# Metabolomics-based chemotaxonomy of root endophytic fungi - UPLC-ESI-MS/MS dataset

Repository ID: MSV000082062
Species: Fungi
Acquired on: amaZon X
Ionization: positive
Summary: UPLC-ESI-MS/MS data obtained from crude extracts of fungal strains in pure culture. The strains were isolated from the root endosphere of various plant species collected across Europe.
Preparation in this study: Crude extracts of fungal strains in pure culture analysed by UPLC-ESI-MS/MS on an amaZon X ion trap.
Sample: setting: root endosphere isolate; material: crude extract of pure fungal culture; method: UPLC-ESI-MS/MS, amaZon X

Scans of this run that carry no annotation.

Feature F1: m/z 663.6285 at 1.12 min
(609.345 | 6)
(608.257 | 34)
(607.308 | 100)
(552.293 | 20)
(551.236 | 66)
(496.226 | 5)
(495.204 | 16)

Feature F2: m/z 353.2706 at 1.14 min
(339.048 | 4)
(337.826 | 3)
(337.074 | 4)
(336.119 | 6)
(334.077 | 13)
(330.803 | 4)
(325.068 | 4)
(321.014 | 22)
(310.978 | 4)
(307.175 | 6)
(293.942 | 7)
(286.969 | 24)
(285.999 | 8)
(285.014 | 70)
(277.046 | 6)
(255.803 | 4)
(218.023 | 3)
(216.973 | 21)
(215.980 | 15)
(214.973 | 100)
(166.048 | 5)
(165.007 | 59)

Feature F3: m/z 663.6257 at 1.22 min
(647.349 | 4)
(619.012 | 4)
(609.236 | 4)
(608.272 | 31)
(607.292 | 100)
(552.435 | 4)
(552.206 | 17)
(551.229 | 48)
(496.226 | 5)
(495.185 | 11)

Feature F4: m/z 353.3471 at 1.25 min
(337.091 | 4)
(336.091 | 5)
(335.099 | 8)
(334.089 | 16)
(322.987 | 10)
(322.056 | 9)
(320.985 | 24)
(310.979 | 8)
(308.124 | 5)
(306.998 | 4)
(293.959 | 3)
(288.961 | 3)
(286.986 | 25)
(286.023 | 9)
(285.022 | 72)
(254.834 | 4)
(252.004 | 3)
(216.947 | 21)
(216.006 | 12)
(214.991 | 100)
(166.013 | 7)
(165.053 | 86)

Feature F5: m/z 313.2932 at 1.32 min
(299.240 | 29)
(296.983 | 73)
(296.259 | 100)
(295.296 | 34)
(294.967 | 24)
(293.987 | 65)
(293.084 | 48)
(291.959 | 30)
(285.303 | 40)
(284.045 | 35)
(279.077 | 25)
(272.915 | 68)
(272.122 | 38)
(270.022 | 24)
(266.116 | 33)
(257.184 | 60)
(255.272 | 27)
(245.032 | 24)
(228.238 | 26)
(224.991 | 35)
(207.040 | 64)
(123.154 | 80)

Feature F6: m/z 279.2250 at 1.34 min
(276.803 | 32)
(262.212 | 39)
(261.155 | 61)
(245.082 | 43)
(243.026 | 35)
(235.851 | 19)
(235.152 | 21)
(234.964 | 29)
(233.803 | 21)
(231.942 | 29)
(220.112 | 21)
(219.897 | 33)
(219.066 | 100)
(190.053 | 22)
(180.013 | 96)
(162.834 | 27)
(153.051 | 33)
(149.111 | 34)
(148.906 | 29)
(138.044 | 24)
(135.169 | 39)
(133.100 | 29)

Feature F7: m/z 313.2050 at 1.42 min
(299.994 | 41)
(297.914 | 62)
(296.959 | 77)
(296.004 | 53)
(295.116 | 100)
(294.085 | 43)
(289.993 | 30)
(284.022 | 70)
(270.212 | 37)
(269.086 | 56)
(258.272 | 45)
(257.283 | 55)
(253.995 | 57)
(239.084 | 42)
(234.960 | 31)
(213.053 | 37)
(172.178 | 30)
(170.084 | 32)
(169.116 | 41)
(159.116 | 33)
(137.061 | 32)
(131.169 | 69)

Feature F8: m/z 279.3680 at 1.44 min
(262.982 | 40)
(261.920 | 12)
(261.186 | 52)
(260.865 | 18)
(259.919 | 11)
(258.084 | 13)
(252.147 | 10)
(243.162 | 100)
(234.921 | 31)
(233.776 | 26)
(231.038 | 27)
(228.991 | 13)
(220.080 | 27)
(219.087 | 40)
(202.960 | 11)
(201.032 | 15)
(183.115 | 16)
(180.042 | 68)
(157.928 | 16)
(152.975 | 13)
(149.045 | 23)
(147.028 | 20)

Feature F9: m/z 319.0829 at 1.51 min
(302.049 | 9)
(300.052 | 9)
(299.774 | 9)
(299.143 | 14)
(288.053 | 11)
(287.163 | 12)
(283.033 | 9)
(273.965 | 5)
(258.022 | 5)
(255.055 | 5)
(252.020 | 9)
(251.012 | 40)
(248.041 | 5)
(225.748 | 7)
(221.084 | 8)
(219.052 | 13)
(215.272 | 6)
(182.026 | 7)
(181.025 | 100)
(164.986 | 48)
(156.106 | 6)
(123.116 | 6)

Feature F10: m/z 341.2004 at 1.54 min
(339.287 | 61)
(327.050 | 73)
(325.088 | 27)
(323.834 | 37)
(322.073 | 61)
(321.362 | 55)
(318.866 | 47)
(299.983 | 25)
(294.992 | 34)
(282.975 | 27)
(281.986 | 100)
(278.993 | 38)
(266.303 | 33)
(261.084 | 34)
(254.213 | 41)
(245.803 | 24)
(229.046 | 35)
(227.151 | 40)
(201.212 | 30)
(194.209 | 40)
(187.916 | 54)
(163.147 | 61)

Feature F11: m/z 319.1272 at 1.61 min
(315.947 | 5)
(301.023 | 33)
(300.005 | 16)
(299.776 | 5)
(295.789 | 8)
(295.023 | 10)
(287.963 | 6)
(287.086 | 13)
(283.116 | 9)
(271.929 | 5)
(265.117 | 6)
(259.072 | 5)
(254.117 | 8)
(251.949 | 8)
(251.048 | 23)
(244.933 | 5)
(244.741 | 5)
(238.303 | 5)
(211.092 | 13)
(182.024 | 19)
(181.027 | 100)
(165.059 | 9)

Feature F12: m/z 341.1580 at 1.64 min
(338.703 | 35)
(331.712 | 62)
(323.837 | 38)
(323.112 | 44)
(322.159 | 43)
(321.020 | 50)
(317.856 | 59)
(313.965 | 50)
(312.134 | 100)
(304.029 | 45)
(299.916 | 83)
(296.197 | 53)
(284.992 | 50)
(261.775 | 33)
(261.116 | 67)
(255.929 | 85)
(246.960 | 42)
(224.117 | 35)
(215.118 | 37)
(178.053 | 39)
(164.022 | 55)
(163.023 | 39)

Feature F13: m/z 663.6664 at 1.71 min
(646.228 | 3)
(645.825 | 4)
(616.837 | 3)
(609.276 | 9)
(608.295 | 38)
(607.866 | 4)
(607.306 | 100)
(553.281 | 7)
(552.443 | 4)
(552.261 | 27)
(551.225 | 69)
(496.233 | 7)
(495.331 | 4)
(495.142 | 13)

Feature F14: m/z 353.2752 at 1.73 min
(336.149 | 10)
(334.966 | 5)
(334.126 | 17)
(333.195 | 3)
(324.124 | 3)
(322.989 | 12)
(320.948 | 32)
(314.872 | 5)
(310.882 | 4)
(292.968 | 7)
(286.954 | 15)
(286.043 | 11)
(285.022 | 94)
(271.025 | 3)
(255.071 | 5)
(236.772 | 3)
(216.992 | 22)
(216.021 | 10)
(214.974 | 100)
(193.960 | 5)
(166.206 | 4)
(165.069 | 59)

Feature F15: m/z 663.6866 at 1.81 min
(646.686 | 4)
(643.994 | 5)
(609.240 | 4)
(608.270 | 37)
(607.279 | 100)
(553.321 | 7)
(552.260 | 24)
(551.230 | 61)
(496.167 | 4)
(495.254 | 9)

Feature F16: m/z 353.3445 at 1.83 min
(336.032 | 5)
(335.156 | 10)
(334.686 | 5)
(334.132 | 11)
(324.897 | 4)
(323.008 | 6)
(322.178 | 3)
(320.962 | 23)
(307.120 | 5)
(293.110 | 4)
(292.921 | 5)
(286.983 | 15)
(286.070 | 8)
(285.002 | 82)
(250.011 | 4)
(216.959 | 28)
(215.946 | 9)
(214.961 | 100)
(166.005 | 3)
(165.016 | 58)

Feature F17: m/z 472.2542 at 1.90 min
(455.830 | 17)
(455.103 | 16)
(454.816 | 46)
(453.938 | 30)
(451.670 | 16)
(450.959 | 24)
(445.255 | 51)
(444.975 | 36)
(444.240 | 62)
(431.354 | 20)
(430.240 | 15)
(428.101 | 22)
(425.945 | 19)
(400.133 | 20)
(340.109 | 43)
(338.096 | 100)
(336.231 | 19)
(311.149 | 18)
(310.040 | 82)
(309.055 | 16)
(254.772 | 17)
(233.990 | 47)

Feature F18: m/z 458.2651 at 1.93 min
(442.028 | 29)
(441.103 | 45)
(439.399 | 25)
(438.949 | 27)
(430.222 | 28)
(413.866 | 26)
(413.226 | 40)
(412.177 | 80)
(410.947 | 32)
(400.239 | 27)
(399.058 | 43)
(375.946 | 33)
(368.822 | 23)
(342.172 | 38)
(341.063 | 24)
(339.121 | 34)
(338.137 | 100)
(334.072 | 27)
(327.959 | 26)
(310.080 | 46)
(268.129 | 33)
(251.053 | 23)

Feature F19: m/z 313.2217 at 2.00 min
(302.959 | 10)
(297.970 | 33)
(296.073 | 34)
(295.073 | 100)
(294.111 | 9)
(285.926 | 10)
(278.188 | 8)
(277.192 | 18)
(276.989 | 15)
(271.113 | 29)
(267.877 | 19)
(257.116 | 10)
(255.074 | 9)
(243.147 | 13)
(237.173 | 8)
(222.023 | 8)
(221.178 | 11)
(217.120 | 12)
(203.147 | 9)
(191.138 | 15)
(161.084 | 45)
(137.111 | 20)

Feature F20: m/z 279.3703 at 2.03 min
(270.897 | 24)
(269.897 | 35)
(264.907 | 22)
(263.848 | 28)
(263.240 | 38)
(261.959 | 35)
(261.159 | 47)
(260.093 | 21)
(252.069 | 34)
(237.180 | 20)
(233.017 | 50)
(224.022 | 19)
(219.141 | 100)
(207.022 | 29)
(205.061 | 29)
(201.093 | 38)
(180.065 | 72)
(177.076 | 51)
(167.013 | 34)
(160.961 | 29)
(153.065 | 28)
(138.179 | 32)

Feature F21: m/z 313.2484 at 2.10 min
(300.902 | 8)
(298.981 | 8)
(298.000 | 100)
(297.152 | 29)
(296.041 | 17)
(295.176 | 60)
(294.184 | 11)
(293.988 | 20)
(287.856 | 10)
(287.341 | 8)
(277.196 | 21)
(267.990 | 10)
(253.093 | 16)
(248.930 | 8)
(239.030 | 12)
(235.917 | 9)
(211.038 | 14)
(191.152 | 29)
(179.101 | 20)
(145.959 | 7)
(123.085 | 9)
(117.086 | 10)

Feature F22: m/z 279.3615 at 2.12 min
(263.042 | 36)
(262.834 | 25)
(260.900 | 63)
(260.122 | 34)
(259.931 | 28)
(258.147 | 50)
(252.959 | 23)
(243.196 | 100)
(238.896 | 29)
(234.919 | 82)
(233.087 | 28)
(220.129 | 54)
(218.963 | 43)
(205.023 | 27)
(200.960 | 59)
(180.031 | 91)
(178.077 | 49)
(173.178 | 28)
(149.078 | 33)
(146.969 | 33)
(135.089 | 48)
(131.054 | 25)

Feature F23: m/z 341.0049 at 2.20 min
(323.994 | 65)
(323.164 | 52)
(322.295 | 100)
(314.116 | 53)
(313.373 | 39)
(313.084 | 67)
(312.257 | 51)
(311.879 | 66)
(310.928 | 53)
(298.874 | 74)
(290.991 | 39)
(283.107 | 38)
(281.928 | 35)
(247.928 | 41)
(247.136 | 49)
(228.959 | 48)
(219.834 | 45)
(212.916 | 49)
(209.022 | 45)
(201.082 | 81)
(170.178 | 79)
(109.015 | 57)

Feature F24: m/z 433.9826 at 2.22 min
(417.308 | 27)
(416.028 | 60)
(415.329 | 46)
(414.978 | 63)
(407.877 | 49)
(406.802 | 43)
(406.241 | 47)
(405.053 | 33)
(403.085 | 37)
(393.007 | 28)
(388.805 | 33)
(387.146 | 67)
(384.678 | 27)
(371.991 | 48)
(370.006 | 28)
(361.897 | 32)
(344.209 | 31)
(318.085 | 30)
(306.101 | 42)
(299.964 | 94)
(236.071 | 100)
(198.010 | 43)

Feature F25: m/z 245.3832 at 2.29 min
(241.864 | 4)
(228.043 | 55)
(227.044 | 56)
(226.044 | 22)
(217.960 | 14)
(217.004 | 100)
(216.085 | 14)
(215.075 | 8)
(209.072 | 28)
(201.897 | 12)
(201.060 | 20)
(199.941 | 11)
(186.896 | 5)
(172.209 | 8)
(169.180 | 19)
(168.963 | 10)
(167.083 | 5)
(163.021 | 7)
(144.116 | 14)
(130.115 | 8)
(120.115 | 58)
(112.990 | 6)

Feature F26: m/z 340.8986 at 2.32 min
(324.246 | 65)
(323.066 | 59)
(322.324 | 78)
(321.973 | 62)
(321.015 | 52)
(320.338 | 34)
(314.135 | 40)
(313.741 | 100)
(313.371 | 31)
(311.957 | 62)
(311.232 | 41)
(310.180 | 29)
(297.991 | 34)
(285.137 | 37)
(284.868 | 43)
(270.212 | 40)
(267.116 | 41)
(247.835 | 28)
(239.084 | 58)
(232.991 | 47)
(200.178 | 40)
(151.053 | 28)

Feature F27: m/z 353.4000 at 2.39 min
(351.862 | 5)
(337.930 | 4)
(337.008 | 4)
(336.028 | 6)
(334.995 | 15)
(334.086 | 13)
(325.164 | 5)
(324.961 | 5)
(322.916 | 12)
(322.041 | 8)
(320.955 | 17)
(310.891 | 4)
(307.056 | 8)
(293.026 | 6)
(287.011 | 21)
(286.084 | 13)
(285.052 | 65)
(216.944 | 30)
(215.995 | 13)
(214.981 | 100)
(166.010 | 6)
(165.035 | 69)

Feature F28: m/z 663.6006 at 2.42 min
(656.525 | 4)
(653.966 | 5)
(647.352 | 6)
(643.894 | 6)
(615.751 | 3)
(611.982 | 3)
(609.307 | 9)
(608.961 | 4)
(608.482 | 9)
(608.232 | 32)
(607.278 | 100)
(552.305 | 28)
(551.270 | 86)
(496.293 | 8)
(495.202 | 19)

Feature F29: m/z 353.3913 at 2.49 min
(339.072 | 4)
(336.146 | 10)
(335.067 | 9)
(334.042 | 13)
(325.057 | 6)
(324.150 | 7)
(322.994 | 5)
(321.000 | 24)
(306.995 | 9)
(293.032 | 5)
(292.040 | 6)
(287.002 | 30)
(286.013 | 12)
(284.996 | 79)
(280.178 | 5)
(253.236 | 6)
(219.069 | 4)
(216.961 | 18)
(216.016 | 13)
(214.980 | 100)
(166.098 | 6)
(165.037 | 54)

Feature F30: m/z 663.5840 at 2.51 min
(609.169 | 5)
(608.281 | 34)
(607.288 | 100)
(553.234 | 9)
(552.246 | 24)
(551.245 | 65)
(496.220 | 5)
(495.205 | 8)

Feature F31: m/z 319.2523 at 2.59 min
(302.160 | 17)
(301.023 | 10)
(299.991 | 10)
(297.979 | 8)
(295.842 | 6)
(291.857 | 7)
(287.086 | 25)
(282.928 | 7)
(282.070 | 5)
(274.181 | 6)
(252.116 | 9)
(251.036 | 27)
(244.053 | 9)
(233.975 | 8)
(225.897 | 7)
(223.209 | 5)
(219.052 | 5)
(217.954 | 7)
(181.985 | 11)
(181.037 | 100)
(166.133 | 5)
(165.044 | 49)

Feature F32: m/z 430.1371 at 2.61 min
(417.122 | 23)
(412.443 | 19)
(412.018 | 28)
(411.495 | 22)
(410.902 | 24)
(404.312 | 19)
(403.442 | 13)
(403.135 | 16)
(402.918 | 12)
(402.126 | 33)
(401.159 | 14)
(393.053 | 13)
(387.968 | 19)
(385.877 | 12)
(385.179 | 26)
(384.135 | 29)
(370.036 | 18)
(339.299 | 20)
(311.127 | 27)
(310.115 | 100)
(301.960 | 12)
(300.076 | 27)

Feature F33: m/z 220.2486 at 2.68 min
(206.991 | 6)
(206.052 | 4)
(203.994 | 10)
(202.981 | 20)
(202.046 | 100)
(201.133 | 52)
(200.935 | 16)
(191.022 | 23)
(186.053 | 9)
(184.975 | 16)
(180.053 | 15)
(178.897 | 15)
(178.146 | 4)
(161.090 | 16)
(159.922 | 9)
(159.177 | 3)
(151.146 | 10)
(126.020 | 4)

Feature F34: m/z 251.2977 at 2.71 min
(233.034 | 12)
(232.080 | 21)
(220.994 | 11)
(220.205 | 10)
(219.080 | 100)
(200.989 | 17)
(192.054 | 13)
(191.107 | 38)
(190.077 | 9)
(178.080 | 8)
(177.051 | 22)
(174.085 | 6)
(173.097 | 29)
(163.074 | 5)
(162.118 | 6)
(160.048 | 10)
(159.152 | 23)
(150.145 | 11)
(149.136 | 6)
(147.111 | 24)
(145.039 | 5)
(133.050 | 5)

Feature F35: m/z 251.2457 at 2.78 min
(233.009 | 11)
(232.089 | 13)
(226.861 | 7)
(223.963 | 5)
(221.076 | 9)
(220.139 | 13)
(219.103 | 100)
(205.006 | 4)
(203.084 | 3)
(201.088 | 17)
(191.130 | 22)
(178.119 | 6)
(177.040 | 15)
(174.209 | 6)
(173.131 | 23)
(163.067 | 8)
(160.077 | 8)
(159.133 | 11)
(150.127 | 4)
(149.132 | 11)
(147.101 | 39)
(133.082 | 9)

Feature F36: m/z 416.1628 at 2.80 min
(407.863 | 7)
(400.371 | 10)
(400.107 | 10)
(399.132 | 15)
(398.730 | 6)
(398.165 | 14)
(397.091 | 30)
(394.063 | 9)
(390.710 | 5)
(388.835 | 5)
(388.023 | 11)
(387.182 | 8)
(386.940 | 10)
(385.836 | 6)
(385.098 | 6)
(378.151 | 6)
(358.023 | 9)
(246.179 | 22)
(245.094 | 100)
(228.095 | 39)
(227.192 | 11)
(180.070 | 8)

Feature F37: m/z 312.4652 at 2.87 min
(294.011 | 4)
(287.929 | 4)
(284.341 | 3)
(283.883 | 3)
(282.899 | 4)
(278.147 | 6)
(206.055 | 3)
(189.053 | 8)
(188.046 | 87)
(178.026 | 10)
(177.065 | 100)
(175.001 | 5)
(146.180 | 5)
(145.862 | 4)
(145.101 | 72)
(117.092 | 3)

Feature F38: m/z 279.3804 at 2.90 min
(264.186 | 28)
(263.168 | 45)
(262.165 | 64)
(261.032 | 87)
(259.867 | 44)
(253.110 | 33)
(250.017 | 44)
(245.161 | 35)
(243.111 | 86)
(237.953 | 30)
(236.060 | 36)
(234.986 | 82)
(233.079 | 51)
(224.924 | 27)
(223.272 | 46)
(222.069 | 42)
(220.060 | 42)
(218.965 | 100)
(201.089 | 31)
(193.084 | 42)
(179.994 | 58)
(177.081 | 51)

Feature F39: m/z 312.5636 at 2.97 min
(295.865 | 11)
(295.126 | 16)
(294.099 | 21)
(293.121 | 14)
(292.799 | 10)
(283.909 | 12)
(283.280 | 12)
(282.977 | 23)
(280.015 | 11)
(258.991 | 9)
(257.187 | 16)
(220.982 | 12)
(219.227 | 11)
(209.108 | 15)
(189.168 | 18)
(188.074 | 85)
(187.827 | 14)
(177.046 | 100)
(175.142 | 18)
(145.113 | 69)
(123.114 | 14)
(117.059 | 9)

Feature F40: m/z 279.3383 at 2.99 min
(263.898 | 44)
(262.085 | 98)
(261.119 | 96)
(260.133 | 79)
(252.868 | 34)
(251.875 | 39)
(251.024 | 38)
(244.772 | 31)
(243.287 | 55)
(239.962 | 53)
(235.069 | 100)
(233.084 | 35)
(220.076 | 47)
(219.029 | 49)
(208.084 | 27)
(205.060 | 37)
(201.042 | 38)
(199.101 | 46)
(190.068 | 42)
(179.964 | 45)
(168.176 | 32)
(137.156 | 55)

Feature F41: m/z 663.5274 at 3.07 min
(617.768 | 3)
(616.013 | 3)
(609.298 | 7)
(608.281 | 50)
(607.297 | 100)
(590.069 | 3)
(553.138 | 3)
(552.248 | 26)
(551.241 | 65)
(495.185 | 16)

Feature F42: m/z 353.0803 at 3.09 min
(336.866 | 7)
(336.019 | 11)
(335.020 | 25)
(334.157 | 14)
(333.929 | 7)
(333.001 | 6)
(325.097 | 6)
(323.017 | 12)
(322.129 | 10)
(321.046 | 31)
(317.016 | 16)
(311.112 | 6)
(307.232 | 19)
(306.852 | 9)
(292.803 | 10)
(286.998 | 13)
(286.002 | 16)
(285.021 | 96)
(217.009 | 20)
(215.885 | 12)
(214.994 | 100)
(165.031 | 69)

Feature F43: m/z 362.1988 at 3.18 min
(350.053 | 47)
(345.195 | 46)
(344.778 | 87)
(344.127 | 100)
(343.887 | 77)
(343.109 | 77)
(342.069 | 49)
(341.211 | 56)
(335.086 | 47)
(334.143 | 88)
(333.298 | 55)
(327.084 | 59)
(326.111 | 86)
(323.772 | 40)
(304.038 | 72)
(298.923 | 59)
(263.053 | 53)
(261.913 | 92)
(259.019 | 64)
(250.125 | 71)
(194.835 | 45)
(181.075 | 81)

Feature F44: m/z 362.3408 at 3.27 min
(349.667 | 44)
(347.974 | 34)
(344.132 | 76)
(343.813 | 58)
(342.997 | 62)
(338.272 | 35)
(334.903 | 61)
(327.088 | 43)
(326.013 | 100)
(321.077 | 46)
(316.992 | 54)
(315.846 | 78)
(303.162 | 43)
(287.060 | 74)
(261.944 | 62)
(258.803 | 36)
(255.166 | 62)
(252.084 | 59)
(235.022 | 46)
(234.062 | 38)
(229.866 | 39)
(150.959 | 32)

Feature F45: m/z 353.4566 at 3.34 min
(337.135 | 5)
(336.128 | 7)
(335.199 | 15)
(334.047 | 8)
(331.898 | 5)
(325.098 | 13)
(324.028 | 10)
(322.096 | 9)
(320.997 | 16)
(312.088 | 6)
(307.972 | 6)
(307.043 | 6)
(286.996 | 22)
(285.961 | 9)
(285.013 | 64)
(279.110 | 6)
(222.014 | 5)
(216.954 | 18)
(215.917 | 6)
(214.996 | 100)
(165.984 | 5)
(165.071 | 68)

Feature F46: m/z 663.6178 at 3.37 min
(647.367 | 4)
(644.167 | 3)
(608.239 | 32)
(607.295 | 100)
(588.915 | 4)
(553.269 | 6)
(552.310 | 3)
(552.174 | 21)
(551.238 | 44)
(533.334 | 3)
(496.191 | 5)
(495.201 | 8)

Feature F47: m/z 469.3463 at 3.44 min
(453.187 | 27)
(452.161 | 83)
(451.188 | 100)
(450.140 | 6)
(443.196 | 7)
(442.059 | 8)
(441.104 | 21)
(440.069 | 34)
(434.230 | 13)
(433.219 | 15)
(380.050 | 5)
(357.248 | 4)
(335.023 | 4)
(324.111 | 10)
(323.124 | 24)
(315.144 | 5)
(308.102 | 6)
(305.129 | 4)
(283.123 | 14)
(266.026 | 7)
(232.083 | 14)
(214.138 | 23)

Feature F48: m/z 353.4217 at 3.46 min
(336.117 | 22)
(335.008 | 15)
(334.158 | 23)
(325.009 | 9)
(324.003 | 7)
(323.036 | 13)
(321.056 | 20)
(316.137 | 5)
(309.385 | 5)
(307.947 | 6)
(307.071 | 11)
(294.957 | 8)
(289.836 | 5)
(286.996 | 26)
(285.964 | 14)
(284.994 | 85)
(236.773 | 6)
(217.010 | 29)
(215.941 | 7)
(214.963 | 100)
(166.053 | 5)
(165.072 | 71)

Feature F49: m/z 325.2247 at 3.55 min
(308.069 | 16)
(307.091 | 100)
(191.094 | 23)

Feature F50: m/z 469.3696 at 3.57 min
(454.177 | 31)
(453.665 | 9)
(453.156 | 100)
(451.954 | 25)
(451.180 | 25)
(450.818 | 11)
(450.064 | 13)
(447.086 | 8)
(446.653 | 7)
(443.113 | 10)
(442.175 | 12)
(441.152 | 11)
(440.063 | 26)
(436.192 | 29)
(433.173 | 13)
(428.892 | 9)
(342.150 | 9)
(335.007 | 8)
(334.190 | 7)
(325.136 | 34)
(232.029 | 7)
(214.086 | 44)

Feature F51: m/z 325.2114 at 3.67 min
(311.306 | 4)
(309.962 | 4)
(308.036 | 24)
(307.679 | 4)
(307.076 | 100)
(306.001 | 11)
(296.126 | 8)
(292.053 | 3)
(291.053 | 4)
(283.947 | 8)
(280.014 | 6)
(225.085 | 3)
(214.022 | 5)
(209.209 | 3)
(192.140 | 5)
(191.211 | 4)
(191.042 | 16)

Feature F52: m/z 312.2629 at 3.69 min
(295.029 | 6)
(294.136 | 4)
(283.097 | 5)
(266.965 | 4)
(221.062 | 3)
(189.053 | 8)
(188.022 | 70)
(178.051 | 13)
(177.029 | 100)
(176.048 | 6)
(175.125 | 8)
(146.083 | 6)
(145.052 | 73)
(117.055 | 6)

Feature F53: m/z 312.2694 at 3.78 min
(308.709 | 5)
(295.097 | 24)
(293.039 | 13)
(284.199 | 6)
(280.258 | 7)
(267.223 | 6)
(255.015 | 7)
(250.926 | 5)
(243.049 | 7)
(239.866 | 6)
(239.074 | 5)
(237.977 | 5)
(230.032 | 5)
(189.012 | 6)
(187.999 | 63)
(183.022 | 6)
(181.027 | 5)
(178.035 | 9)
(177.062 | 100)
(175.117 | 8)
(145.065 | 69)
(117.102 | 10)

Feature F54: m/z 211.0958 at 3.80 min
(194.085 | 42)
(193.180 | 100)
(192.015 | 41)
(191.206 | 28)
(190.994 | 32)
(181.153 | 31)
(173.092 | 31)
(167.115 | 16)
(163.083 | 11)
(150.865 | 31)
(140.176 | 14)
(126.984 | 29)
(123.147 | 32)
(111.113 | 14)

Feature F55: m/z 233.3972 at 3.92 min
(216.959 | 13)
(216.110 | 48)
(215.070 | 86)
(214.050 | 17)
(205.959 | 9)
(205.157 | 15)
(203.949 | 14)
(201.143 | 12)
(198.084 | 15)
(193.053 | 10)
(191.057 | 100)
(189.928 | 7)
(188.177 | 8)
(173.024 | 20)
(160.896 | 6)
(156.928 | 6)
(149.116 | 15)
(148.016 | 35)
(147.069 | 15)
(133.018 | 23)
(123.084 | 8)
(117.053 | 6)

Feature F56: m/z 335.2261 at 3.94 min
(318.039 | 14)
(317.008 | 100)
(316.116 | 4)
(303.973 | 11)
(302.986 | 55)
(292.114 | 3)
(291.058 | 15)
(261.989 | 7)
(235.956 | 3)

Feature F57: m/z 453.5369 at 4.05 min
(437.315 | 7)
(436.319 | 30)
(435.302 | 100)
(323.241 | 8)
(322.249 | 33)
(209.155 | 3)

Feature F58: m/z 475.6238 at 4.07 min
(460.119 | 9)
(459.202 | 100)
(458.162 | 10)
(457.229 | 59)
(455.538 | 5)
(453.998 | 3)
(450.428 | 5)
(443.164 | 9)
(441.307 | 4)
(440.993 | 7)
(433.249 | 5)
(416.178 | 4)
(409.987 | 6)
(403.211 | 4)
(381.087 | 5)
(363.154 | 8)
(362.194 | 29)
(332.983 | 4)
(298.027 | 4)
(288.992 | 5)
(249.122 | 8)
(177.127 | 4)

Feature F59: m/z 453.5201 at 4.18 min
(437.139 | 4)
(436.303 | 31)
(435.292 | 100)
(434.193 | 10)
(340.228 | 4)
(323.200 | 8)
(322.230 | 30)
(209.127 | 3)

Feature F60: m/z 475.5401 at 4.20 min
(467.449 | 10)
(464.992 | 9)
(460.250 | 21)
(459.204 | 100)
(458.119 | 46)
(457.186 | 91)
(456.164 | 34)
(448.933 | 9)
(446.993 | 10)
(445.073 | 15)
(430.038 | 12)
(428.918 | 11)
(428.155 | 14)
(427.179 | 11)
(419.999 | 12)
(390.089 | 9)
(383.082 | 9)
(362.049 | 9)
(329.004 | 10)
(312.984 | 10)
(309.038 | 14)
(307.986 | 9)
